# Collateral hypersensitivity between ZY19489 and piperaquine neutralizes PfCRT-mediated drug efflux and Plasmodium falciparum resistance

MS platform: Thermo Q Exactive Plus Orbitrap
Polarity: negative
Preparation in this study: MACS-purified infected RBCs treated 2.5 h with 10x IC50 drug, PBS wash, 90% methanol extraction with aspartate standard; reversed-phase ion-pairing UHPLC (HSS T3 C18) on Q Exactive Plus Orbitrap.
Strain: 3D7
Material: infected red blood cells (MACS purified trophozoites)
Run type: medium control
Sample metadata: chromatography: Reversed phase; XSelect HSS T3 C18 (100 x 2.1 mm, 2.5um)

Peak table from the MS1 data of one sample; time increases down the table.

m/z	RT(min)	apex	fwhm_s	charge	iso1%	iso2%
174.947	6.02	6.6e5	7	-	-	-
176.936	6.02	4.3e5	4	-	-	-
182.989	6.07	6.6e5	25	-	-	-
254.959	6.07	1.5e5	63	-	-	-
336.888	6.07	6.9e4	20	-	-	-
292.915	6.23	1.0e5	29	-	-	-
207.078	6.33	1.7e5	8	1	10	-
305.055	6.33	8.9e4	8	-	-	-
190.051	6.33	7.1e4	8	-	-	-
292.916	6.45	9.7e4	8	-	-	-
194.942	6.46	8.9e4	8	-	-	-
194.942	6.52	8.2e4	7	-	-	-
292.916	6.55	8.7e4	6	-	-	-
194.942	6.59	1.3e5	9	-	-	-
292.916	6.59	1.1e5	14	-	-	-
194.928	6.60	6.3e4	4	-	-	-
96.977	6.61	8.3e4	5	-	-	-
116.929	6.62	4.9e5	180	-	-	-
96.980	6.62	6.6e4	3	-	-	-
182.989	6.63	6.5e5	41	-	-	-
196.895	6.69	4.7e5	66	-	-	-
160.936	6.69	1.5e5	36	-	-	-
157.087	6.73	5.5e5	4	-	-	-
216.929	6.73	3.9e5	52	-	-	-
194.942	6.73	1.5e5	17	-	-	-
96.963	6.73	1.1e5	2	-	-	-
147.045	6.77	1.5e5	5	1	11	-
284.031	6.77	1.0e5	6	-	-	-
260.060	6.78	9.4e4	6	-	-	-
164.068	6.80	6.9e4	3	-	-	-
159.965	6.81	1.8e5	20	-	-	-
526.824	6.82	9.9e4	68	-	-	-
157.087	6.85	5.6e5	2	-	-	-
96.976	6.85	1.2e5	3	-	-	-
156.103	6.86	4.7e5	12	-	-	-
139.980	6.86	1.4e5	22	-	-	-
197.895	6.86	6.2e4	14	-	-	-
100.934	6.88	8.8e4	22	-	-	-
216.929	6.90	3.7e5	5	-	-	-
194.942	6.90	2.1e5	8	-	-	-
